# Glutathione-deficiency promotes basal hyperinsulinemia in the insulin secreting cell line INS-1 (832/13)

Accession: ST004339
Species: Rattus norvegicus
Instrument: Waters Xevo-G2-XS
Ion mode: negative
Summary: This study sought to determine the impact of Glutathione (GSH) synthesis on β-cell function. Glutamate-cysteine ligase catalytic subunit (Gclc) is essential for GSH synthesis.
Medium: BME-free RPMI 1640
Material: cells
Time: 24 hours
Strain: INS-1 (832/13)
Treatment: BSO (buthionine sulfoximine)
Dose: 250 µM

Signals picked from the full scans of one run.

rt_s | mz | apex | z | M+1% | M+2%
464 | 1072.514 | 7.7e4 | 2 | 110 | -
464 | 714.670 | 1.1e4 | 3 | 124 | -
464 | 248.973 | 1.0e4 | - | - | -
464 | 581.087 | 9.6e3 | 1 | 26 | -
464 | 611.205 | 9.3e3 | 1 | 23 | -
464 | 508.177 | 5.4e3 | - | - | -
464 | 463.175 | 5.0e3 | - | - | -
464 | 738.249 | 1.3e4 | 1 | 36 | -
465 | 294.082 | 5.8e4 | - | - | -
465 | 699.237 | 8.8e3 | 1 | 35 | -
465 | 427.079 | 4.7e4 | 1 | 13 | -
465 | 425.288 | 2.2e4 | - | - | -
465 | 480.084 | 1.5e4 | 1 | 22 | -
465 | 304.062 | 1.2e4 | - | - | -
465 | 306.078 | 7.0e3 | - | - | -
465 | 174.040 | 6.5e3 | - | - | -
465 | 272.089 | 6.3e3 | - | - | -
465 | 512.571 | 5.4e3 | 2 | 45 | -
465 | 338.047 | 5.2e3 | - | - | -
466 | 1123.037 | 4.7e4 | 2 | 118 | -
466 | 748.352 | 1.1e4 | 3 | 123 | -
466 | 447.062 | 5.9e3 | - | - | -
466 | 1125.042 | 5.0e3 | - | - | -
466 | 523.045 | 6.7e3 | - | - | -
466 | 490.167 | 5.8e3 | - | - | -
466 | 606.073 | 2.2e4 | 1 | 19 | 7
466 | 415.989 | 8.7e3 | - | - | -
466 | 611.116 | 7.2e3 | 1 | 51 | -
466 | 708.339 | 6.3e3 | - | - | -
467 | 381.984 | 8.8e3 | - | - | -
467 | 176.934 | 2.2e4 | - | - | -
467 | 639.555 | 1.0e4 | - | - | -
467 | 148.964 | 7.6e3 | - | - | -
467 | 639.302 | 7.4e3 | 2 | 104 | -
467 | 328.923 | 7.4e3 | - | - | -
467 | 437.140 | 6.2e3 | - | - | -
467 | 325.184 | 3.6e4 | 1 | 20 | 6
467 | 218.945 | 3.2e4 | - | - | -
467 | 292.945 | 1.3e4 | - | - | -
467 | 382.945 | 1.2e4 | - | - | -
467 | 320.979 | 6.4e3 | - | - | -
467 | 454.976 | 5.0e3 | - | - | -
467 | 1138.541 | 5.0e3 | 2 | 117 | -
467 | 399.926 | 4.9e3 | - | - | -
467 | 339.195 | 4.9e3 | - | - | -
468 | 402.011 | 3.4e4 | - | - | -
468 | 248.960 | 2.7e4 | - | - | -
468 | 352.923 | 2.5e4 | - | - | -
468 | 96.961 | 2.1e4 | - | - | -
468 | 263.475 | 1.8e4 | 2 | 26 | -
468 | 383.928 | 1.4e4 | - | - | -
468 | 201.025 | 1.3e4 | 1 | 21 | 16
468 | 990.155 | 1.1e4 | 3 | 173 | -
468 | 256.903 | 8.2e3 | - | - | -
468 | 341.918 | 7.9e3 | - | - | -
468 | 134.046 | 7.6e3 | - | - | -
468 | 511.637 | 6.8e3 | - | - | -
468 | 450.937 | 5.2e3 | - | - | -
468 | 829.064 | 7.2e4 | 3 | 139 | -
468 | 507.483 | 5.7e4 | - | - | -
468 | 507.619 | 4.3e4 | - | - | -
468 | 487.977 | 3.4e4 | 1 | 10 | -
468 | 158.924 | 2.9e4 | - | - | -
468 | 587.978 | 2.7e4 | 1 | 25 | 23
468 | 1012.988 | 2.5e4 | 1 | 22 | 8
468 | 516.971 | 2.0e4 | 1 | 20 | -
468 | 370.933 | 1.7e4 | - | - | -
468 | 1034.965 | 1.5e4 | 1 | 29 | 17
468 | 311.168 | 1.0e4 | - | - | -
468 | 270.918 | 9.3e3 | - | - | -
468 | 482.960 | 8.6e3 | - | - | -
468 | 625.936 | 8.0e3 | 1 | 23 | 25
468 | 583.964 | 6.8e3 | 1 | 16 | 64
468 | 621.544 | 6.1e3 | 2 | 76 | -
468 | 517.471 | 5.4e3 | 2 | 73 | -
468 | 510.368 | 5.1e3 | - | - | -
468 | 298.913 | 5.0e3 | - | - | -
468 | 547.944 | 7.7e4 | 1 | 12 | 10
468 | 565.954 | 4.7e4 | 1 | 15 | 6
468 | 426.230 | 1.1e4 | - | - | -
468 | 1153.539 | 1.5e4 | 2 | 115 | -
468 | 503.996 | 7.5e3 | 1 | 20 | -
468 | 578.019 | 5.6e3 | - | - | -
469 | 416.965 | 9.6e3 | - | - | -
469 | 436.001 | 5.9e3 | 1 | 18 | -
469 | 241.013 | 2.2e4 | - | - | -
469 | 813.654 | 1.4e4 | 2 | 56 | -
469 | 373.089 | 1.1e4 | 1 | 18 | -
469 | 1084.874 | 4.8e4 | 3 | 193 | -
469 | 391.099 | 4.5e4 | 1 | 14 | 5
469 | 423.334 | 1.7e4 | - | - | -
469 | 620.053 | 1.5e4 | - | - | -
469 | 813.902 | 1.2e4 | - | - | -
469 | 579.270 | 1.2e4 | - | - | -
469 | 347.107 | 1.1e4 | 1 | 24 | -
469 | 303.083 | 7.8e3 | - | - | -
469 | 813.400 | 7.4e3 | 1 | 63 | -
469 | 421.055 | 5.1e3 | - | - | -
470 | 610.113 | 2.5e4 | - | - | -
470 | 762.281 | 1.4e4 | 1 | 34 | -
470 | 788.850 | 1.2e4 | 2 | 83 | -
470 | 802.192 | 9.1e3 | - | - | -
470 | 261.071 | 7.3e3 | - | - | -
470 | 702.075 | 7.1e3 | 1 | 29 | -
470 | 294.082 | 8.0e4 | 1 | 10 | -
470 | 705.259 | 7.5e3 | - | - | -
470 | 273.002 | 6.3e3 | - | - | -
471 | 469.203 | 2.7e4 | 1 | 19 | 7
471 | 477.188 | 2.6e4 | 1 | 20 | -
471 | 308.099 | 2.4e4 | 1 | 16 | -
471 | 156.077 | 1.5e4 | 1 | 8 | 21
471 | 237.090 | 1.3e4 | - | - | -
471 | 404.131 | 1.2e4 | - | - | -
471 | 1044.170 | 1.1e4 | 3 | 179 | -
471 | 866.749 | 9.7e3 | 3 | 117 | -
471 | 495.111 | 8.7e3 | - | - | -
471 | 349.052 | 6.4e3 | - | - | -
471 | 476.192 | 5.9e3 | - | - | -
471 | 179.125 | 5.4e3 | - | - | -
471 | 307.115 | 5.0e3 | - | - | -
471 | 933.452 | 4.8e3 | 3 | 129 | -
471 | 680.067 | 2.1e4 | 1 | 7 | -
471 | 951.943 | 1.3e4 | 2 | 89 | -
471 | 679.817 | 1.2e4 | 2 | 111 | -
471 | 680.569 | 7.9e3 | - | - | -
471 | 255.107 | 5.1e3 | - | - | -
471 | 883.078 | 7.0e4 | 3 | 146 | -
471 | 662.307 | 9.0e3 | 2 | 45 | -
471 | 662.057 | 6.6e3 | 2 | 87 | -
472 | 216.052 | 1.7e4 | - | - | -
472 | 854.165 | 7.4e3 | 2 | 69 | -
472 | 445.942 | 7.9e4 | - | - | -
472 | 444.941 | 7.4e4 | - | - | -
472 | 441.942 | 6.0e4 | 1 | 10 | 59
472 | 128.034 | 5.6e4 | - | - | -
472 | 446.943 | 4.9e4 | - | - | -
472 | 196.062 | 4.7e4 | - | - | -
472 | 320.388 | 4.3e4 | - | - | -
472 | 342.045 | 2.3e4 | 1 | 15 | -
472 | 240.333 | 2.0e4 | - | - | -
472 | 1138.893 | 2.0e4 | 3 | 197 | -
472 | 380.030 | 1.5e4 | - | - | -
472 | 362.018 | 1.2e4 | 1 | 19 | 12
472 | 303.375 | 1.2e4 | - | - | -
472 | 172.060 | 1.0e4 | - | - | -
472 | 854.419 | 8.2e3 | - | - | -
472 | 649.115 | 6.5e3 | - | - | -
473 | 327.051 | 2.2e4 | - | - | -
473 | 1073.007 | 1.1e4 | 2 | 113 | -
473 | 259.020 | 6.1e3 | - | - | -
473 | 424.036 | 5.9e3 | - | - | -
473 | 714.996 | 5.0e3 | 3 | 97 | -
473 | 338.047 | 6.5e3 | - | - | -
473 | 1137.035 | 6.7e4 | 2 | 112 | -
473 | 757.685 | 3.5e4 | 3 | 124 | -
474 | 593.523 | 1.6e4 | - | - | -
474 | 338.050 | 5.6e3 | - | - | -
474 | 521.984 | 3.7e4 | 1 | 10 | 4
474 | 593.271 | 1.3e4 | 2 | 76 | -
474 | 1198.552 | 6.5e3 | 2 | 108 | -
474 | 1076.551 | 5.5e3 | 3 | 155 | -
474 | 404.093 | 5.4e3 | - | - | -
474 | 594.025 | 4.9e3 | - | - | -
474 | 442.051 | 4.6e4 | 2 | 31 | -
474 | 425.080 | 3.0e4 | - | - | -
474 | 582.116 | 9.8e3 | - | - | -
474 | 294.082 | 2.7e4 | - | - | -
474 | 885.112 | 1.7e4 | 1 | 31 | 16
474 | 308.097 | 7.1e3 | - | - | -
474 | 1032.967 | 4.9e3 | 2 | 105 | -
474 | 494.970 | 4.9e3 | - | - | -
475 | 422.086 | 5.5e4 | - | - | -
475 | 387.047 | 2.7e4 | 1 | 20 | 6
475 | 465.982 | 1.3e4 | - | - | -
475 | 1154.029 | 1.2e4 | 2 | 117 | -
475 | 294.993 | 5.9e3 | - | - | -
475 | 136.963 | 5.7e4 | 1 | 2 | -
475 | 338.988 | 1.5e4 | - | - | -
475 | 855.184 | 1.5e4 | 1 | 33 | 13
476 | 502.989 | 7.8e4 | - | - | -
476 | 256.903 | 6.2e4 | - | - | -
476 | 158.924 | 4.9e4 | - | - | -
476 | 400.956 | 2.8e4 | - | - | -
476 | 811.702 | 2.0e4 | 3 | 122 | -
476 | 340.839 | 1.1e4 | - | - | -
476 | 418.029 | 8.5e3 | - | - | -
476 | 134.046 | 5.8e3 | - | - | -
476 | 562.951 | 5.4e3 | - | - | -
476 | 384.985 | 7.7e4 | 1 | 8 | -
476 | 542.928 | 6.4e4 | 1 | 12 | -
476 | 845.386 | 5.5e4 | 3 | 137 | -
476 | 464.951 | 4.8e4 | - | - | -
476 | 484.383 | 3.7e4 | - | - | -
476 | 484.554 | 3.7e4 | - | - | -
476 | 504.953 | 3.0e4 | - | - | -
476 | 521.000 | 2.9e4 | - | - | -
476 | 353.002 | 1.3e4 | 1 | 14 | -
476 | 480.977 | 1.1e4 | 1 | 18 | -
476 | 520.013 | 8.1e3 | - | - | -
476 | 634.035 | 8.0e3 | - | - | -
476 | 566.960 | 6.7e3 | - | - | -
476 | 343.934 | 6.6e3 | - | - | -
476 | 564.948 | 5.7e3 | - | - | -
476 | 560.939 | 5.2e3 | - | - | -
476 | 480.972 | 9.8e3 | 1 | 20 | -
476 | 248.970 | 9.4e3 | - | - | -
476 | 403.198 | 7.5e3 | - | - | -
476 | 441.033 | 6.2e3 | - | - | -
476 | 564.954 | 5.1e3 | - | - | -
477 | 372.961 | 4.0e4 | - | - | -
477 | 96.961 | 1.3e4 | - | - | -
477 | 329.004 | 7.6e3 | - | - | -
477 | 620.022 | 5.2e4 | 1 | 15 | 5
477 | 416.972 | 1.2e4 | - | - | -
477 | 248.973 | 1.0e4 | - | - | -
477 | 218.948 | 9.4e3 | - | - | -
477 | 355.934 | 9.0e3 | - | - | -
477 | 254.911 | 7.0e3 | - | - | -
477 | 1016.462 | 4.9e4 | 2 | 110 | -
477 | 236.904 | 1.7e4 | - | - | -
477 | 606.075 | 1.7e4 | 1 | 21 | 6
477 | 1137.526 | 1.4e4 | 2 | 118 | -
477 | 296.870 | 8.1e3 | 1 | 12 | -
477 | 636.048 | 6.6e3 | - | - | -
477 | 358.878 | 5.5e3 | - | - | -
478 | 373.945 | 1.8e4 | - | - | -
478 | 314.881 | 6.3e3 | - | - | -
478 | 318.045 | 4.9e3 | - | - | -
478 | 174.946 | 3.1e4 | - | - | -
478 | 518.983 | 2.2e4 | - | - | -
478 | 534.567 | 8.2e3 | 2 | 41 | -
478 | 252.924 | 5.5e3 | - | - | -
479 | 572.182 | 5.5e3 | - | - | -
479 | 587.133 | 2.1e4 | - | - | -
479 | 247.035 | 1.2e4 | 1 | 20 | -
479 | 159.056 | 7.6e3 | 1 | 18 | -
479 | 800.828 | 6.6e3 | 2 | 93 | -
479 | 174.040 | 6.2e3 | - | - | -
479 | 455.995 | 4.9e3 | - | - | -
479 | 1097.492 | 3.6e4 | 2 | 111 | -
479 | 425.080 | 2.1e4 | - | - | -
479 | 731.325 | 1.0e4 | 3 | 108 | -
479 | 305.065 | 7.0e3 | - | - | -
479 | 631.207 | 6.0e3 | 1 | 23 | -
479 | 630.206 | 5.5e3 | - | - | -
479 | 280.105 | 8.6e3 | - | - | -
479 | 523.075 | 6.5e3 | - | - | -
479 | 398.534 | 6.3e3 | - | - | -
480 | 749.189 | 2.0e4 | 1 | 28 | 16
480 | 566.182 | 1.3e4 | 1 | 38 | 12
480 | 217.119 | 9.9e3 | - | - | -
480 | 495.956 | 8.2e3 | - | - | -
480 | 227.099 | 7.1e3 | - | - | -
480 | 500.102 | 6.3e3 | - | - | -
480 | 294.082 | 7.8e4 | 1 | 12 | 3
480 | 319.065 | 1.3e4 | - | - | -
480 | 145.375 | 1.0e4 | - | - | -
480 | 132.029 | 7.8e3 | - | - | -
480 | 292.945 | 5.7e3 | - | - | -
480 | 480.946 | 4.4e4 | - | - | -
480 | 402.010 | 2.0e4 | - | - | -
480 | 308.098 | 2.0e4 | - | - | -
480 | 552.168 | 1.1e4 | 1 | 25 | -
480 | 461.950 | 1.1e4 | - | - | -
480 | 555.065 | 7.0e3 | - | - | -
480 | 151.118 | 6.3e3 | - | - | -
480 | 209.029 | 5.6e3 | - | - | -
481 | 538.152 | 1.4e4 | 1 | 20 | -
481 | 497.971 | 5.9e3 | - | - | -
481 | 398.125 | 5.9e3 | - | - | -
481 | 257.008 | 5.2e3 | - | - | -
482 | 535.082 | 2.1e4 | 2 | 36 | -
482 | 431.094 | 5.8e4 | 1 | 15 | 4
482 | 449.319 | 3.1e4 | - | - | -
482 | 369.094 | 2.2e4 | - | - | -
482 | 328.923 | 1.8e4 | - | - | -
482 | 533.171 | 6.2e3 | - | - | -
482 | 345.093 | 6.0e3 | - | - | -
482 | 773.199 | 6.0e4 | 1 | 28 | 14
482 | 442.015 | 2.3e4 | 1 | 11 | -
482 | 519.968 | 1.4e4 | - | - | -
482 | 543.962 | 8.8e3 | - | - | -
482 | 584.142 | 6.2e3 | 1 | 35 | -
483 | 352.969 | 4.7e4 | 1 | 7 | -
483 | 975.303 | 1.3e4 | 1 | 39 | -
483 | 254.990 | 1.1e4 | - | - | -
483 | 706.287 | 8.9e3 | 2 | 72 | -
484 | 479.960 | 1.7e4 | - | - | -
484 | 435.124 | 8.3e3 | 1 | 26 | -
484 | 478.976 | 5.0e3 | - | - | -
484 | 176.935 | 2.5e4 | - | - | -
484 | 445.086 | 1.1e4 | - | - | -
484 | 314.907 | 1.0e4 | - | - | -
484 | 432.057 | 5.5e3 | - | - | -
486 | 248.970 | 8.6e3 | - | - | -
486 | 398.824 | 3.4e4 | - | - | -
486 | 318.858 | 1.3e4 | - | - | -
486 | 420.805 | 5.4e3 | - | - | -
486 | 535.961 | 6.7e3 | - | - | -
487 | 294.879 | 1.1e4 | - | - | -
487 | 984.304 | 8.5e3 | 1 | 51 | -
489 | 1137.356 | 1.7e4 | 1 | 47 | 22
489 | 1198.410 | 1.3e4 | - | - | -
489 | 1118.317 | 1.0e4 | - | - | -
489 | 1198.562 | 9.1e3 | - | - | -
489 | 1198.701 | 5.1e3 | - | - | -
489 | 217.001 | 4.9e3 | - | - | -
490 | 1198.338 | 1.5e4 | - | - | -
490 | 1198.634 | 7.7e3 | - | - | -
490 | 159.112 | 7.5e3 | - | - | -
490 | 986.749 | 6.0e3 | - | - | -
490 | 986.867 | 4.8e3 | - | - | -
490 | 1198.197 | 1.6e4 | - | - | -
490 | 1199.839 | 5.8e3 | - | - | -
490 | 1198.128 | 1.2e4 | - | - | -
491 | 609.208 | 8.3e3 | 2 | 59 | -
491 | 690.234 | 1.1e4 | 2 | 57 | -
491 | 478.790 | 1.0e4 | - | - | -
491 | 398.823 | 5.0e3 | - | - | -
492 | 620.686 | 6.1e3 | 2 | 61 | -
493 | 280.101 | 5.7e3 | - | - | -
494 | 191.159 | 6.6e3 | - | - | -
494 | 248.973 | 7.9e3 | - | - | -
494 | 256.962 | 6.7e3 | - | - | -
495 | 329.005 | 5.9e3 | - | - | -
495 | 294.879 | 2.3e4 | - | - | -
496 | 477.189 | 5.3e3 | - | - | -
496 | 236.907 | 7.0e3 | - | - | -
496 | 372.857 | 9.1e3 | - | - | -
497 | 312.891 | 1.5e4 | - | - | -
497 | 256.958 | 7.6e3 | - | - | -
497 | 280.105 | 6.0e3 | 1 | 20 | -
498 | 174.947 | 4.2e4 | - | - | -
498 | 252.924 | 1.0e4 | - | - | -
499 | 265.146 | 5.4e3 | - | - | -
500 | 235.913 | 6.1e3 | - | - | -
501 | 234.914 | 6.8e4 | - | - | -
504 | 280.105 | 6.0e3 | - | - | -
504 | 343.994 | 3.0e4 | - | - | -
505 | 134.864 | 6.7e3 | - | - | -
505 | 132.866 | 5.7e3 | - | - | -
506 | 236.911 | 5.0e3 | - | - | -
506 | 280.101 | 6.7e3 | - | - | -
507 | 248.970 | 7.5e3 | - | - | -
509 | 248.973 | 7.7e3 | - | - | -
510 | 280.101 | 6.9e3 | - | - | -
511 | 309.101 | 5.5e3 | - | - | -
513 | 255.232 | 7.9e3 | - | - | -
514 | 265.149 | 5.5e3 | - | - | -
514 | 237.090 | 4.8e4 | - | - | -
514 | 252.924 | 5.4e3 | - | - | -
517 | 248.973 | 7.3e3 | - | - | -
518 | 265.146 | 5.2e3 | - | - | -
518 | 398.121 | 5.0e3 | - | - | -
520 | 256.958 | 9.1e3 | - | - | -
520 | 255.235 | 7.7e3 | - | - | -
520 | 248.973 | 7.9e3 | - | - | -
520 | 274.883 | 5.8e3 | - | - | -
521 | 280.105 | 8.5e3 | - | - | -
522 | 273.892 | 6.2e3 | - | - | -
522 | 449.158 | 7.0e3 | - | - | -
523 | 307.150 | 1.2e4 | - | - | -
523 | 280.101 | 8.5e3 | - | - | -
525 | 469.201 | 5.1e3 | - | - | -
527 | 683.265 | 5.7e3 | 1 | 37 | 15
528 | 221.031 | 6.3e3 | - | - | -
529 | 265.146 | 5.4e3 | - | - | -
529 | 398.115 | 5.0e3 | - | - | -
530 | 307.114 | 9.4e3 | - | - | -
531 | 280.105 | 7.4e3 | 1 | 17 | -
531 | 248.970 | 7.6e3 | - | - | -
531 | 256.962 | 1.4e4 | - | - | -
533 | 286.910 | 8.6e3 | - | - | -
533 | 398.117 | 5.9e3 | - | - | -
533 | 280.101 | 6.8e3 | - | - | -
534 | 248.970 | 7.3e3 | - | - | -
537 | 221.031 | 6.5e3 | - | - | -
537 | 273.889 | 6.6e3 | - | - | -
538 | 431.148 | 6.1e3 | - | - | -
539 | 286.914 | 8.8e3 | - | - | -
539 | 265.146 | 5.5e3 | - | - | -
540 | 234.917 | 3.1e4 | - | - | -
541 | 234.914 | 3.2e4 | - | - | -
542 | 248.973 | 8.1e3 | - | - | -
543 | 265.149 | 5.5e3 | - | - | -
543 | 286.910 | 1.0e4 | - | - | -
543 | 280.105 | 6.6e3 | 1 | 17 | -
545 | 221.031 | 6.9e3 | - | - | -
547 | 248.973 | 8.1e3 | - | - | -
547 | 398.114 | 5.0e3 | - | - | -
549 | 248.970 | 8.1e3 | - | - | -
549 | 286.914 | 1.1e4 | - | - | -
550 | 371.104 | 4.9e3 | - | - | -
552 | 398.121 | 5.9e3 | - | - | -
553 | 234.917 | 3.0e4 | - | - | -
553 | 248.973 | 8.5e3 | - | - | -
554 | 198.990 | 5.2e3 | - | - | -
555 | 274.879 | 1.7e4 | - | - | -
555 | 248.970 | 8.6e3 | - | - | -
555 | 156.943 | 6.5e3 | - | - | -
